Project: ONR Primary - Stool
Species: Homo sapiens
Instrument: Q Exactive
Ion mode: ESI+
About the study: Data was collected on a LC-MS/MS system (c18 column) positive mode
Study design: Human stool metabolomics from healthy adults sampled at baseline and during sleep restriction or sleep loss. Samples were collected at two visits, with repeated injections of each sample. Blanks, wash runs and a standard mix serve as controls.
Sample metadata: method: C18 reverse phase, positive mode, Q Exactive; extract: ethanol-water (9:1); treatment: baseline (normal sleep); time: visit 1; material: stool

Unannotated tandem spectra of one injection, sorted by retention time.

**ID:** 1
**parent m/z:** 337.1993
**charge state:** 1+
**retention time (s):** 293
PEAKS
67.0545; 6
69.0547; 3
69.0701; 3
79.0542; 3
81.0701; 7
93.0697; 6
95.0858; 5
97.0647; 6
99.0802; 3
121.1007; 4
149.0962; 4
165.0903; 4
273.1869; 4
290.0586; 6
291.1957; 6
301.1787; 8
301.3430; 3
305.0807; 7
319.1904; 5
337.1984; 100
$$$$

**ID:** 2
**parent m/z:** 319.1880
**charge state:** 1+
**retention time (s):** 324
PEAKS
71.0858; 8
81.0701; 7
133.1009; 7
155.8069; 6
175.1123; 9
183.9115; 6
301.1809; 12
301.2165; 10
309.0098; 6
319.1884; 100
$$$$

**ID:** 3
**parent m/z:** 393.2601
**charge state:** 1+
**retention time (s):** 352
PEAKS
51.0182; 2
105.0697; 3
109.0641; 3
123.0803; 4
125.0958; 4
133.0815; 3
146.0841; 3
223.1314; 4
270.7207; 3
318.1133; 3
330.9947; 3
393.2639; 100
$$$$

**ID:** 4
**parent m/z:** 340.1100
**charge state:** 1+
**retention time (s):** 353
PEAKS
57.0701; 10
67.0139; 9
67.0543; 10
68.9736; 7
71.0856; 10
81.0703; 10
93.0698; 9
95.0854; 19
109.1014; 11
195.9349; 9
340.1146; 100
$$$$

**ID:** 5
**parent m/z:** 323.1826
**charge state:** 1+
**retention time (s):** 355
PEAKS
71.0859; 6
79.9461; 5
81.0697; 8
93.0697; 11
95.0851; 8
97.0654; 7
99.0801; 5
109.1008; 7
111.0801; 6
119.0851; 9
125.0969; 6
137.9369; 5
323.1838; 100
$$$$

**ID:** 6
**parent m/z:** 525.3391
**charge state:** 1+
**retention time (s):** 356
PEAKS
55.0548; 74
76.9864; 66
81.0701; 100
83.0855; 93
95.0856; 65
97.1012; 82
99.0804; 63
125.0960; 97
249.1360; 64
253.3179; 71
291.7073; 73
$$$$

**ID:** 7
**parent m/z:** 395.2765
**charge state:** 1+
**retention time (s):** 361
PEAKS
81.0701; 10
93.0701; 7
95.0854; 7
99.0441; 9
104.0647; 5
107.0854; 13
109.1008; 8
123.0805; 7
125.8587; 6
125.8682; 6
135.1166; 6
227.1279; 11
382.9673; 6
395.2790; 100
$$$$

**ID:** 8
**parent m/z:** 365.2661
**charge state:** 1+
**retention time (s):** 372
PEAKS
71.0854; 2
81.0703; 3
99.0803; 3
107.0862; 3
110.9976; 3
163.0750; 5
177.7938; 3
208.1599; 3
239.3039; 3
265.1414; 4
320.1543; 3
365.2665; 100
$$$$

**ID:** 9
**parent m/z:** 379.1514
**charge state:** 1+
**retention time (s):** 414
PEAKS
67.0547; 5
71.0855; 5
81.0701; 7
93.0698; 6
109.1014; 6
123.0814; 6
263.2006; 8
317.0934; 7
337.1811; 8
379.1501; 100
$$$$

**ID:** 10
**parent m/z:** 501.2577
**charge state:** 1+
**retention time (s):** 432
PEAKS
65.0273; 2
89.1166; 2
158.9819; 2
215.0440; 21
231.0310; 2
297.0506; 2
343.1283; 7
371.1217; 11
399.1903; 9
427.1861; 11
445.1941; 10
501.2582; 100
$$$$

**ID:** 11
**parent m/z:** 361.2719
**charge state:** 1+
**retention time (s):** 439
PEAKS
129.0182; 100
157.0125; 8
165.9097; 7
185.0807; 53
189.1269; 13
243.2120; 7
361.2719; 34
$$$$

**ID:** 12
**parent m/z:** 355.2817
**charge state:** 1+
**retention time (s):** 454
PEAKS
57.0704; 11
72.0590; 5
81.0700; 7
89.0595; 5
91.0574; 6
95.0155; 7
95.0853; 10
123.0785; 6
123.8898; 6
130.9407; 6
180.0887; 7
234.2495; 7
355.2815; 100
$$$$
